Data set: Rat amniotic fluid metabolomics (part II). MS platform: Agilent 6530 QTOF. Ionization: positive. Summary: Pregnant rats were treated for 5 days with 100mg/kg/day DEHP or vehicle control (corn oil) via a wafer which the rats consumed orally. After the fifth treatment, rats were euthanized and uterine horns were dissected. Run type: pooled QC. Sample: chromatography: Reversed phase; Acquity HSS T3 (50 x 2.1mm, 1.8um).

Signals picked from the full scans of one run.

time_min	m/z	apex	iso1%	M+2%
20.07	670.289	6.2e3	54	-
20.07	886.384	5.2e3	-	-
20.07	616.241	4.5e3	-	-
20.07	285.183	4.4e3	-	-
20.07	569.251	1.3e4	36	47
20.07	324.231	8.8e3	-	-
20.07	578.795	5.7e3	-	-
20.07	647.217	5.6e3	59	-
20.07	310.217	5.5e3	-	-
20.07	646.214	4.3e3	-	-
20.08	857.436	2.4e4	70	58
20.08	897.398	1.6e4	28	21
20.08	93.046	1.0e4	-	-
20.08	617.253	8.4e3	52	25
20.08	464.298	6.4e3	38	-
20.08	816.408	6.3e3	47	24
20.08	249.201	4.6e3	-	-
20.08	74.109	4.1e3	-	-
20.09	323.138	1.6e4	22	-
20.09	563.329	7.1e3	40	-
20.09	189.030	5.7e3	-	-
20.10	642.258	1.0e4	43	-
20.11	615.238	1.1e4	-	-
20.11	573.384	4.5e3	-	-
20.11	461.267	4.3e3	36	-
20.11	625.272	4.0e3	-	-
20.11	512.349	4.0e3	-	-
20.12	591.399	2.0e4	39	12
20.12	647.313	9.1e3	40	47
20.12	645.314	8.9e3	-	-
20.13	439.219	1.0e4	50	-
20.13	644.304	8.7e3	-	-
20.13	647.307	8.6e3	42	49
20.13	741.821	4.1e3	-	-
20.14	734.337	3.1e4	91	-
20.14	438.723	1.6e4	-	-
20.15	892.882	7.3e3	36	-
20.15	371.015	5.5e3	23	-
20.15	595.760	4.5e3	-	-
20.16	204.983	2.7e4	-	-
20.16	364.109	9.8e3	-	-
20.16	560.338	8.5e3	35	-
20.16	334.122	5.7e3	-	-
20.16	405.129	4.9e3	-	-
20.16	599.254	4.3e3	-	-
20.16	598.257	4.1e3	-	-
20.17	363.116	1.6e4	-	-
20.17	123.509	1.4e4	-	-
20.17	135.017	1.0e4	-	-
20.17	929.465	7.3e3	60	27
20.17	179.573	6.2e3	-	-
20.17	144.524	5.3e3	-	-
20.17	751.368	5.0e3	70	-
20.17	456.187	5.0e3	51	-
20.17	114.503	8.7e3	-	-
20.17	645.307	8.6e3	-	-
20.17	929.470	7.8e3	56	25
20.17	945.436	5.2e3	52	25
20.17	612.797	5.0e3	27	-
20.18	825.337	5.4e3	51	-
20.19	635.356	2.7e4	39	13
20.19	259.110	9.3e3	25	-
20.20	327.253	2.5e4	24	-
20.20	859.415	1.1e4	51	20
20.20	345.265	1.0e4	-	-
20.20	185.117	8.4e3	-	-
20.20	211.137	6.3e3	19	-
20.20	139.112	4.9e3	-	-
20.20	259.204	4.1e3	-	-
20.20	113.096	4.0e3	-	-
20.20	309.241	3.9e3	-	-
20.21	332.213	2.1e4	42	-
20.21	134.049	1.0e4	-	-
20.21	369.159	9.8e3	28	41
20.21	398.178	9.5e3	-	-
20.21	669.430	8.6e3	37	-
20.21	367.157	8.4e3	23	-
20.21	357.202	6.4e3	-	-
20.21	397.190	5.8e3	-	-
20.21	157.122	4.9e3	-	-
20.22	196.610	1.9e4	23	-
20.22	154.563	1.0e4	-	-
20.22	358.292	6.5e3	-	-
20.22	155.071	5.1e3	-	-
20.22	547.185	6.9e3	-	-
20.22	344.280	4.7e3	-	-
20.23	359.215	3.9e3	-	-
20.26	265.145	1.5e4	18	-
20.27	181.568	5.7e3	21	-
20.27	97.970	4.2e3	-	-
20.28	140.992	5.3e3	-	-
20.29	140.995	5.4e3	-	-
20.31	142.974	3.9e3	-	-
20.32	422.327	5.0e3	38	-
20.33	560.334	5.4e3	-	-
20.34	582.315	7.6e3	37	-
20.34	383.714	4.5e3	17	-
20.35	244.638	1.2e4	35	-
20.36	469.295	1.1e4	64	-
20.36	450.322	8.4e3	36	-
20.36	937.583	4.5e3	71	24
20.36	291.193	4.3e3	-	-
20.36	265.156	4.2e3	28	-
20.36	899.636	4.0e3	65	-
20.36	494.286	4.0e3	30	-
20.36	921.617	4.0e3	60	-
20.37	371.209	1.1e4	-	-
20.37	332.332	7.6e3	27	-
20.37	359.220	7.0e3	-	-
20.39	143.998	7.9e3	-	-
20.39	341.212	4.2e3	-	-
20.42	383.220	2.2e4	27	-
20.44	373.272	1.5e4	30	-
20.44	431.277	1.3e4	-	-
20.45	224.125	1.1e4	29	-
20.45	356.264	9.7e3	-	-
20.45	355.262	8.2e3	-	-
20.45	113.964	4.3e3	-	-
20.46	560.335	7.6e3	35	14
20.47	299.645	6.1e3	33	-
20.48	128.986	7.6e3	-	-
20.49	371.198	9.9e3	21	-
20.50	163.075	1.3e4	15	-
20.50	505.278	6.4e3	31	-
20.50	211.568	5.5e3	-	-
20.50	271.241	4.6e3	23	-
20.50	343.156	4.0e3	30	-
20.52	141.959	2.4e4	-	-
20.53	172.977	1.3e4	-	-
20.54	582.251	7.2e3	-	-
20.54	583.254	4.6e3	-	-
20.54	359.223	3.9e3	-	-
20.56	357.279	1.9e4	29	-
20.56	282.279	1.5e4	23	-
20.56	398.327	1.2e4	29	6
20.56	322.272	9.4e3	-	-
20.57	477.254	5.8e3	29	-
20.57	355.227	1.4e4	-	-
20.58	373.236	1.7e4	26	-
20.59	289.155	1.1e4	13	-
20.59	374.237	4.6e3	-	-
20.61	143.994	8.6e3	-	-
20.61	142.974	3.9e3	-	-
20.62	158.998	1.3e4	-	-
20.62	182.984	6.6e3	-	-
20.64	365.209	1.6e4	-	-
20.66	126.987	2.0e4	-	-
20.67	279.161	2.4e4	17	-
20.67	579.294	4.8e3	43	-
20.67	200.084	3.9e3	23	-
20.68	57.071	6.3e3	-	-
20.68	363.113	4.6e3	-	-
20.68	591.315	4.2e3	47	-
20.71	299.645	4.7e3	38	-
20.71	300.651	4.4e3	-	-
20.72	560.334	5.4e3	31	-
20.72	562.350	4.0e3	36	-
20.72	289.155	1.1e4	18	-
20.72	584.332	4.2e3	35	-
20.73	472.304	2.8e4	30	7
20.73	244.638	2.7e4	33	-
20.73	432.311	2.1e4	31	8
20.73	488.270	1.5e4	31	8
20.73	235.633	7.6e3	34	-
20.73	414.300	4.7e3	-	-
20.73	469.296	3.9e3	61	-
20.74	265.154	7.6e3	36	-
20.76	313.145	9.0e3	25	-
20.76	341.212	5.3e3	28	-
20.81	335.220	7.9e3	22	-
20.83	332.262	7.8e3	-	-
20.83	363.114	6.4e3	24	-
20.84	279.160	3.0e4	20	-
20.84	205.086	1.5e4	15	-
20.84	149.023	1.4e4	8	-
20.84	579.293	1.2e4	36	-
20.84	179.571	6.9e3	26	-
20.84	200.084	6.0e3	-	-
20.84	389.230	5.4e3	-	-
20.84	333.244	4.7e3	-	-
20.85	455.314	5.9e3	33	-
20.88	277.216	2.4e4	19	-
20.88	317.209	2.1e4	22	-
20.88	333.181	5.3e3	-	-
20.88	562.351	4.1e3	40	-
20.98	239.164	3.1e4	15	-
20.99	277.216	3.0e4	19	-
21.00	378.241	1.2e4	-	-
21.00	333.186	7.3e3	-	-
21.01	110.009	7.0e3	-	-
21.03	393.262	1.7e4	24	-
21.06	339.248	6.2e3	-	-
21.07	319.225	2.2e4	22	-
21.08	279.230	1.4e4	22	-
21.09	158.012	6.2e3	-	-
21.10	448.342	8.2e3	-	-
21.11	143.992	9.4e3	-	-
21.12	333.202	1.2e4	24	-
21.13	293.209	2.5e4	20	-
21.13	349.172	6.7e3	-	-
